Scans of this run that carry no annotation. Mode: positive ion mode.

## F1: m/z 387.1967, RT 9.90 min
{"masses": [80.9476, 90.9759, 187.1091, 284.1507, 288.1570, 318.9851, 339.3425, 340.3456, 341.1946, 344.3137, 375.0430, 385.2592, 387.2011], "heights": [24, 37, 27, 27, 41, 28, 42, 23, 121, 20, 43, 288, 999]}

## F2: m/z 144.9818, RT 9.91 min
{"masses": [121.9675, 122.9676, 131.9615, 144.9839], "heights": [999, 52, 295, 557]}

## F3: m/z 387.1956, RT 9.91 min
{"masses": [90.9764, 219.0525, 232.9783, 237.1486, 260.1263, 283.1544, 321.2007, 329.1754, 339.3505, 340.3356, 340.8738, 341.1953, 342.1873, 349.8947, 355.0691, 385.1120, 385.1800, 385.2602, 385.2947, 387.1989], "heights": [69, 58, 58, 52, 46, 46, 62, 48, 44, 48, 48, 58, 89, 56, 52, 50, 48, 249, 81, 999]}

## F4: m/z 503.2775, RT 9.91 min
{"masses": [88.0418, 196.1366, 259.1150, 264.2694, 336.0336, 347.8887, 363.2557, 381.2505, 399.2295, 411.2801, 457.2770, 463.3950, 488.7308, 501.3190, 501.3523, 503.2849], "heights": [32, 57, 43, 41, 40, 67, 41, 27, 100, 37, 150, 32, 64, 57, 64, 999]}

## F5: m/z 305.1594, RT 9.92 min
{"masses": [121.0112, 259.0997, 259.2905, 303.1071, 303.1439, 303.3047], "heights": [729, 837, 567, 999, 594, 810]}

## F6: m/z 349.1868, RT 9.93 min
{"masses": [137.0989, 283.1373, 346.9635, 347.1661, 349.1885], "heights": [115, 57, 103, 54, 999]}

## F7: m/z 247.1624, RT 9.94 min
{"masses": [124.0878, 148.0865, 149.0884, 160.0694, 165.1163, 206.1369, 247.1637], "heights": [999, 36, 36, 42, 88, 105, 170]}

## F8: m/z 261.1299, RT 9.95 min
{"masses": [90.9763, 93.9006, 200.0320, 261.1311], "heights": [89, 114, 120, 999]}

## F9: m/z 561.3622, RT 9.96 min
{"masses": [123.0426, 158.9666, 207.1413, 232.0907, 282.2813, 283.2621, 283.2917, 290.9316, 310.3109, 320.1380, 393.2322, 417.2263, 437.2023, 444.8940, 465.3674, 469.3250, 515.3149, 524.9897, 558.0990, 559.3796, 559.4709, 559.5178], "heights": [45, 52, 55, 40, 121, 40, 59, 45, 224, 42, 45, 40, 45, 47, 61, 66, 269, 43, 57, 999, 88, 281]}

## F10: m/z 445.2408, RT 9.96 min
{"masses": [299.0527, 342.2021, 342.3426, 343.1693, 399.2321, 417.2440, 429.3293, 443.2905, 443.3358, 445.2410], "heights": [35, 63, 55, 31, 102, 51, 43, 69, 133, 999]}

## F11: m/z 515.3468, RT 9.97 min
{"masses": [117.0928, 124.9349, 137.0058, 187.0068, 189.0108, 283.2689, 357.1313, 407.2041, 453.0151, 469.3119, 470.3205, 498.0071, 511.9377, 512.4946, 513.4142, 513.4594, 513.5085], "heights": [563, 589, 615, 999, 461, 461, 538, 589, 487, 487, 768, 589, 487, 973, 563, 717, 947]}

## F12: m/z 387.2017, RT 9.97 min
{"masses": [101.0713, 107.0892, 184.8870, 271.2079, 283.1489, 341.1979, 341.3196, 377.0558, 385.1567, 385.2570, 387.2002], "heights": [57, 49, 38, 60, 57, 82, 46, 86, 73, 237, 999]}

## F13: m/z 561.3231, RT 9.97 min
{"masses": [139.1537, 150.1166, 218.0399, 227.1250, 255.1555, 281.2901, 282.2788, 299.3142, 310.3173, 319.2140, 373.1365, 445.2397, 457.2789, 492.3529, 515.3170, 516.3318, 533.4102, 537.8683, 549.0686, 559.3812, 559.5217, 561.3242], "heights": [30, 66, 46, 69, 34, 46, 146, 32, 142, 41, 44, 46, 36, 63, 135, 59, 36, 68, 49, 999, 212, 979]}

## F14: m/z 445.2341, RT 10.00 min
{"masses": [80.9475, 140.9709, 156.1130, 168.0646, 187.1507, 190.9041, 217.0796, 237.1404, 256.2621, 341.1823, 385.1606, 386.3389, 399.2365, 400.2352, 439.7285, 443.1880, 443.2674, 443.3011, 443.3465], "heights": [186, 245, 333, 264, 255, 245, 255, 235, 235, 157, 166, 186, 470, 431, 166, 225, 460, 999, 284]}

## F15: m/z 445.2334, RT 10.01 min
{"masses": [80.9428, 191.1670, 205.0957, 223.0513, 225.0418, 239.1483, 278.9968, 325.1013, 337.2500, 353.2279, 374.9741, 381.3032, 385.1721, 399.2312, 400.2242, 401.2321, 442.3202, 443.0843, 443.3042, 443.3288], "heights": [231, 145, 324, 154, 171, 205, 205, 196, 205, 188, 196, 154, 299, 914, 231, 239, 231, 137, 769, 999]}

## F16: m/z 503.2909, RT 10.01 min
{"masses": [227.0866, 233.1859, 283.1660, 324.9719, 334.0789, 341.9313, 357.2686, 399.2300, 437.1920, 457.2780, 459.2820, 480.4489, 497.3402, 500.3605, 501.2930, 501.3370], "heights": [261, 375, 204, 420, 227, 318, 250, 227, 250, 999, 182, 216, 272, 182, 318, 953]}

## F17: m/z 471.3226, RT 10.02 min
{"masses": [81.0671, 191.1317, 302.9776, 319.2097, 321.0893, 337.1609, 409.2120, 423.3351, 425.2950, 427.2797, 468.3351, 468.9529, 469.1883, 469.2621, 469.3155, 469.3502, 469.3848], "heights": [913, 714, 714, 542, 999, 742, 599, 770, 514, 542, 742, 485, 913, 856, 599, 628, 656]}

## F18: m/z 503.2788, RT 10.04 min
{"masses": [202.9977, 204.9883, 251.0436, 253.0159, 332.9683, 357.1869, 358.2712, 368.9892, 369.2365, 381.1335, 399.2455, 439.6907, 447.0260, 457.2695, 458.2447, 458.2878, 461.9571, 483.0089, 501.3001, 501.3378, 501.3752, 503.2852], "heights": [48, 37, 42, 28, 33, 37, 27, 36, 28, 28, 39, 28, 49, 170, 45, 52, 33, 27, 63, 36, 64, 999]}

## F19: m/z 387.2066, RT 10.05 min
{"masses": [132.9875, 137.1303, 232.0257, 305.1656, 324.8139, 341.2003, 347.2600, 371.2347, 385.2599], "heights": [99, 90, 82, 70, 160, 358, 70, 70, 999]}

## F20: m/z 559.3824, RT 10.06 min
{"masses": [85.9977, 101.0973, 141.1641, 161.1337, 203.1254, 209.1210, 238.1416, 278.2842, 311.2920, 353.2479, 389.2514, 412.2783, 437.1887, 445.1091, 457.3773, 487.3253, 492.0058, 515.3352, 516.3268, 555.8748, 557.3659, 559.3817], "heights": [54, 61, 63, 48, 103, 46, 73, 46, 42, 46, 52, 82, 52, 46, 73, 46, 46, 134, 59, 44, 50, 999]}

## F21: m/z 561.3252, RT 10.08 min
{"masses": [87.0446, 140.0483, 158.9673, 199.1112, 213.0741, 260.0953, 281.3378, 282.2680, 282.2879, 298.3450, 310.3127, 344.7657, 369.7892, 503.3318, 506.9698, 515.3249, 542.9656, 558.3860, 559.3334, 559.3839, 559.5186, 561.3276], "heights": [54, 37, 37, 37, 40, 45, 67, 91, 68, 40, 46, 48, 37, 42, 42, 67, 39, 65, 136, 799, 252, 999]}

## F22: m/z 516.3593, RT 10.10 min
{"masses": [101.0723, 140.0667, 195.1015, 257.1842, 284.2662, 299.0533, 329.0526, 345.0189, 369.0075, 469.3073, 469.3372, 470.3181, 513.3375, 513.3579, 513.5127, 514.5308, 516.3569], "heights": [297, 90, 112, 112, 90, 82, 129, 69, 108, 90, 73, 207, 99, 112, 73, 138, 999]}

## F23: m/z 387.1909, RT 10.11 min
{"masses": [103.0134, 148.9323, 169.0426, 185.0028, 283.1557, 284.1507, 321.1383, 329.1715, 340.3361, 341.1970, 384.8458, 385.1602, 385.2122, 385.2572], "heights": [248, 221, 159, 354, 212, 221, 256, 283, 141, 760, 141, 203, 424, 999]}

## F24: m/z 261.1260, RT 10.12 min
{"masses": [90.9758, 159.0742, 187.0525, 233.0777], "heights": [646, 940, 940, 999]}

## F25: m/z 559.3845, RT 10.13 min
{"masses": [87.0435, 87.0612, 169.0474, 183.0709, 200.1215, 207.0284, 223.0910, 271.1417, 311.2928, 437.4938, 442.9120, 459.3008, 515.3235, 516.3381, 556.3681, 556.4264, 556.5117, 557.1854, 557.3293, 557.3750, 557.4563, 559.3786], "heights": [105, 70, 38, 40, 37, 37, 34, 35, 38, 40, 35, 37, 78, 49, 108, 44, 42, 41, 57, 105, 63, 999]}

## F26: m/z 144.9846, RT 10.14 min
{"masses": [121.9678, 131.9630, 133.4414, 144.9821], "heights": [999, 248, 32, 339]}

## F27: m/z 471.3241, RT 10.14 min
{"masses": [211.0961, 262.0582, 283.1797, 371.8872, 410.9858, 425.2852, 458.1937, 468.4382, 469.2692, 471.3292], "heights": [37, 52, 27, 30, 44, 44, 40, 35, 35, 999]}

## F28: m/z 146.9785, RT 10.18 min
{"masses": [123.9659, 133.9628, 146.9811], "heights": [999, 359, 336]}

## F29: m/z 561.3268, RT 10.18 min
{"masses": [99.1160, 207.0881, 231.0603, 282.2790, 309.3289, 310.3132, 369.2335, 390.9550, 392.9786, 399.1960, 399.2302, 413.9675, 417.0598, 457.2645, 515.3246, 516.3235, 557.6967, 558.4179, 559.1404, 559.3817, 559.5116, 561.3264], "heights": [41, 46, 41, 80, 69, 163, 51, 44, 50, 44, 44, 46, 71, 42, 221, 108, 48, 44, 85, 999, 407, 740]}

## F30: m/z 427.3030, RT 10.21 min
{"masses": [90.9792, 117.9594, 118.0934, 156.9890, 193.1223, 242.9424, 284.0139, 357.1334, 382.0643, 386.9827, 424.4836, 425.1459, 425.3761, 427.3035], "heights": [298, 70, 73, 70, 76, 67, 76, 67, 88, 55, 64, 58, 79, 999]}

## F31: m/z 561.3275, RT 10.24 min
{"masses": [85.0954, 96.9212, 98.9831, 262.9662, 280.2292, 325.0312, 381.2337, 445.2267, 454.1165, 457.2809, 469.3080, 504.2186, 516.3201, 517.1984, 518.5199, 519.0497, 545.4970, 559.1439, 559.3058, 559.3797, 559.5280, 561.3209], "heights": [53, 42, 38, 35, 38, 51, 35, 38, 41, 41, 66, 41, 41, 35, 35, 37, 41, 69, 66, 725, 290, 999]}

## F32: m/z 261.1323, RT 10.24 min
{"masses": [185.1688, 192.9103, 215.2107, 261.1317], "heights": [69, 101, 57, 999]}

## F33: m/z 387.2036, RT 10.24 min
{"masses": [151.0276, 162.0555, 193.1237, 251.0045, 284.1526, 297.9749, 341.1909, 342.1980, 343.1895, 346.2179, 371.2293, 372.2409, 385.2494, 385.2917, 387.1997], "heights": [112, 91, 36, 52, 105, 48, 48, 59, 52, 66, 73, 41, 381, 130, 999]}

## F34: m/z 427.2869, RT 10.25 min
{"masses": [90.9781, 190.9027, 213.1461, 262.0088, 291.0565, 309.1671, 354.3507, 361.0369, 380.0698, 381.2999, 387.1736, 408.9908, 425.1271, 425.2119, 425.3388], "heights": [999, 617, 676, 734, 529, 617, 647, 882, 617, 558, 705, 793, 969, 470, 734]}

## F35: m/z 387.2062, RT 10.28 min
{"masses": [80.9496, 82.9439, 90.9752, 122.9384, 149.1344, 162.9975, 203.0288, 205.0968, 205.1918, 222.1340, 283.1536, 318.9961, 331.0548, 341.1946, 385.2592, 385.2907], "heights": [106, 97, 153, 125, 134, 97, 116, 93, 120, 111, 250, 143, 157, 652, 999, 421]}

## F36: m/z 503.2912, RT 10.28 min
{"masses": [87.0554, 140.0803, 163.0014, 302.2394, 369.2265, 373.2230, 399.2442, 400.2344, 415.2346, 437.2390, 457.2757, 458.2809, 501.3352, 501.3781], "heights": [257, 339, 192, 165, 165, 183, 211, 303, 312, 192, 697, 293, 999, 458]}

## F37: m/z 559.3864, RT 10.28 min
{"masses": [87.0428, 117.0933, 183.0626, 223.0941, 226.0689, 226.9490, 277.1588, 311.2980, 318.1743, 345.2394, 388.9605, 407.0591, 489.2058, 490.3060, 515.3167, 516.3198, 536.3229, 556.3608, 556.5518, 557.0028, 557.3999, 559.3847], "heights": [49, 71, 47, 72, 49, 51, 45, 45, 60, 89, 56, 45, 58, 47, 161, 81, 47, 127, 67, 72, 87, 999]}

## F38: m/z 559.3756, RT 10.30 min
{"masses": [87.0341, 87.0457, 223.0615, 245.2106, 255.1520, 280.2630, 325.0376, 378.3802, 389.8206, 429.2957, 442.9414, 490.0095, 502.3249, 515.3167, 517.0450, 539.9993, 556.2365, 556.3718, 556.8485, 557.2709, 557.3319, 559.3811], "heights": [45, 67, 37, 55, 44, 62, 42, 41, 41, 39, 37, 53, 39, 176, 39, 37, 37, 105, 37, 67, 53, 999]}

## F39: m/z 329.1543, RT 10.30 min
{"masses": [90.9744, 186.0171, 195.1719, 239.1496, 241.0443, 262.9252, 286.9912, 311.2953, 326.9398, 327.2085, 329.1589], "heights": [140, 54, 72, 46, 43, 92, 79, 49, 43, 51, 999]}

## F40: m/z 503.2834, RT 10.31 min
{"masses": [89.0446, 117.0895, 148.9362, 182.0967, 184.8883, 193.1453, 284.9450, 296.9889, 334.0100, 365.2745, 437.0710, 437.1860, 457.2143, 457.2824, 458.2813, 476.3679, 500.3622, 501.2029, 501.2742, 501.3360, 501.3727, 503.2801], "heights": [26, 44, 27, 55, 27, 30, 24, 34, 24, 19, 21, 24, 23, 40, 48, 32, 22, 27, 22, 79, 50, 999]}

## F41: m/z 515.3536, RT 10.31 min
{"masses": [89.0620, 157.1165, 158.9637, 187.1492, 253.1527, 284.2687, 288.2601, 309.0498, 348.9812, 377.1906, 378.8201, 427.2698, 451.0746, 457.3496, 466.9665, 472.9576, 478.9821, 511.4067, 513.0078, 513.2187, 513.2736, 515.3543], "heights": [47, 45, 57, 29, 29, 36, 48, 48, 41, 28, 31, 28, 25, 25, 26, 42, 31, 51, 29, 50, 51, 999]}

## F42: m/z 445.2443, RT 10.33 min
{"masses": [182.8748, 183.0632, 220.0182, 242.9842, 258.1080, 331.2247, 341.1898, 353.2243, 399.2177, 399.2531, 425.7082, 441.6906, 443.2163, 443.2957, 443.3389, 445.2408], "heights": [66, 25, 28, 31, 27, 35, 39, 40, 33, 50, 36, 25, 23, 80, 134, 999]}

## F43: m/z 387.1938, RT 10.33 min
{"masses": [140.9713, 162.9974, 168.9371, 183.9401, 250.9753, 317.1103, 341.1937, 341.3514, 342.1971, 343.2257, 385.2547, 387.1995], "heights": [44, 24, 28, 32, 41, 34, 124, 34, 58, 41, 270, 999]}

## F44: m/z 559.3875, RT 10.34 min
{"masses": [80.9454, 87.0458, 90.9750, 203.1222, 221.1393, 301.1751, 305.9792, 311.3032, 325.0030, 398.9853, 400.9323, 401.2022, 490.3485, 515.3155, 520.0117, 556.1674, 556.3741, 556.4114, 557.3753, 557.7316, 559.3799], "heights": [52, 188, 43, 41, 45, 54, 34, 50, 32, 31, 40, 41, 45, 103, 31, 31, 58, 54, 76, 43, 999]}

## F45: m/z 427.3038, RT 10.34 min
{"masses": [80.9490, 125.9638, 190.8957, 204.0552, 207.0960, 283.1006, 300.9591, 310.3062, 357.2034, 379.2937, 425.2825, 427.3021], "heights": [49, 79, 56, 82, 91, 40, 42, 58, 40, 44, 103, 999]}

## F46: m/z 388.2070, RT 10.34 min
{"masses": [90.9777, 161.0993, 168.0802, 222.9849, 231.1734, 269.0932, 283.1587, 286.9837, 341.1818, 342.1965, 373.2447, 378.9637, 385.2820, 386.2364, 386.2745], "heights": [264, 310, 310, 539, 195, 402, 230, 207, 999, 333, 379, 390, 275, 356, 275]}

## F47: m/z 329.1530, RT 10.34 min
{"masses": [109.1005, 162.9971, 281.1130, 283.1592, 299.1978, 310.3184, 327.1648, 327.3769, 329.1560], "heights": [87, 87, 62, 76, 55, 114, 170, 132, 999]}

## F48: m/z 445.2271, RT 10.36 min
{"masses": [136.9127, 190.9032, 194.0625, 242.9249, 249.1385, 275.1083, 276.9411, 277.0116, 285.1310, 329.2347, 342.1996, 353.2291, 356.2983, 357.1924, 375.0990, 378.9061, 397.9799, 399.2335, 401.2375, 443.2580, 443.2968, 443.3358], "heights": [383, 325, 244, 197, 302, 314, 267, 256, 337, 337, 232, 209, 290, 232, 267, 197, 267, 709, 372, 569, 987, 999]}

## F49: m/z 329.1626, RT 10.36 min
{"masses": [90.9804, 95.0164, 123.9461, 158.9611, 203.0297, 240.1169, 283.1534, 312.3351, 327.3737], "heights": [762, 372, 491, 338, 440, 338, 288, 999, 372]}

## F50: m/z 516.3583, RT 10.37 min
{"masses": [80.9497, 130.8427, 178.0502, 210.9989, 377.1767, 380.9463, 406.9997, 411.2693, 428.9865, 474.9636, 479.3191, 512.7667, 514.3813, 514.4949, 516.3571], "heights": [85, 133, 117, 117, 105, 89, 101, 89, 64, 85, 181, 109, 77, 97, 999]}

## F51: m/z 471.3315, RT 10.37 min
{"masses": [80.9497, 167.1228, 255.9169, 319.7904, 382.9371, 468.2668, 469.2035, 469.2786, 471.3305], "heights": [34, 60, 31, 23, 32, 31, 29, 26, 999]}

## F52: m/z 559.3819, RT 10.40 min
{"masses": [87.0449, 141.1264, 162.9998, 190.9017, 203.1270, 209.0587, 226.9550, 295.1547, 311.2971, 335.2555, 366.0522, 424.1533, 441.3594, 457.4140, 485.2671, 493.5156, 494.9972, 515.3234, 556.8717, 556.9819, 557.3762, 559.3811], "heights": [93, 43, 53, 37, 66, 35, 57, 34, 38, 41, 49, 34, 35, 34, 37, 41, 43, 110, 55, 40, 43, 999]}

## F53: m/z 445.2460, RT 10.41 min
{"masses": [184.8892, 185.9840, 210.8886, 297.2399, 341.1965, 376.0997, 386.9720, 387.1938, 399.2357, 400.2421, 443.2968], "heights": [171, 130, 95, 166, 242, 142, 219, 130, 798, 106, 999]}

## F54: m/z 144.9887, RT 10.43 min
{"masses": [100.1134, 121.9662, 122.0165, 131.9611], "heights": [34, 999, 69, 523]}

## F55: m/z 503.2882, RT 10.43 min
{"masses": [216.1032, 223.0903, 230.9828, 256.1113, 296.9487, 341.1934, 436.9992, 437.1905, 438.2039, 446.3207, 457.2811, 458.2829, 458.9655, 487.2401, 500.3817, 501.2975, 501.3483, 503.2842], "heights": [30, 37, 30, 48, 32, 47, 42, 105, 53, 55, 162, 77, 38, 33, 80, 33, 132, 999]}

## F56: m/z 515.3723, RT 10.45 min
{"masses": [74.9404, 133.9751, 193.9275, 315.1906, 323.1361, 421.4133, 427.2732, 432.9643, 446.9903, 469.3174, 469.3579, 473.0360, 487.6669, 512.5191, 513.3343], "heights": [433, 450, 666, 416, 433, 516, 366, 300, 350, 350, 633, 333, 333, 550, 999]}

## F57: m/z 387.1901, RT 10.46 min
{"masses": [80.9465, 187.0882, 318.9967, 341.7082, 342.2011, 385.2112, 385.2545, 385.2944], "heights": [148, 174, 142, 142, 116, 193, 999, 709]}

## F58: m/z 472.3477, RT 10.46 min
{"masses": [90.9769, 98.9821, 223.1033, 239.0977, 277.2160, 279.0156, 317.2115, 336.9803, 347.2176, 348.2656, 406.9348, 454.3611, 464.5593, 469.4072, 470.1777, 470.2401], "heights": [628, 542, 999, 942, 742, 714, 657, 828, 514, 742, 485, 514, 485, 799, 657, 714]}

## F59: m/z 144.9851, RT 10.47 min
{"masses": [121.9669, 131.9404, 131.9635, 144.9839], "heights": [999, 31, 194, 362]}

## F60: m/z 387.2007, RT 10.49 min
{"masses": [104.0425, 137.9800, 184.9728, 195.0978, 237.1527, 260.0749, 283.1495, 284.1560, 289.0657, 304.9827, 321.1445, 340.3362, 341.1851, 342.2096, 371.2344, 384.9035, 385.0912, 385.2579, 387.1999], "heights": [33, 22, 23, 27, 20, 37, 28, 36, 21, 42, 23, 29, 21, 61, 21, 24, 29, 367, 999]}

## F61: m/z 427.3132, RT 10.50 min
{"masses": [90.9736, 121.9903, 151.0004, 184.8945, 230.1958, 235.9912, 305.1346, 361.9545, 362.2068, 386.9831, 409.2578, 425.0180, 425.1758, 425.3217], "heights": [547, 547, 571, 595, 476, 833, 738, 785, 595, 738, 500, 738, 999, 595]}

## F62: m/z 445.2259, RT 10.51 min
{"masses": [107.9693, 136.0903, 139.0775, 208.9555, 263.0505, 275.0394, 295.1992, 319.2215, 341.1948, 385.2548, 386.2837, 399.2373, 443.2163, 443.2993, 443.3449], "heights": [142, 193, 159, 221, 125, 142, 131, 148, 96, 182, 182, 760, 125, 999, 516]}

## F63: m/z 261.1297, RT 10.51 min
{"masses": [117.0597, 215.0271, 258.0910, 259.1519, 261.1311], "heights": [38, 64, 53, 57, 999]}

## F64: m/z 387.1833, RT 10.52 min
{"masses": [158.9659, 235.1292, 287.0785, 304.9843, 340.3503, 341.1200, 341.1974, 342.1980, 343.2202, 384.2824, 384.9606, 385.2197, 385.2505, 385.2951], "heights": [246, 147, 180, 237, 262, 221, 401, 491, 156, 139, 180, 188, 999, 516]}

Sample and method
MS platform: maXis
Study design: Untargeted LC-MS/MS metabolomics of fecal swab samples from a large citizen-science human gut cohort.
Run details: run type: blank
Title: AmericanGut3K dataset
Keywords: Fecal
Accession: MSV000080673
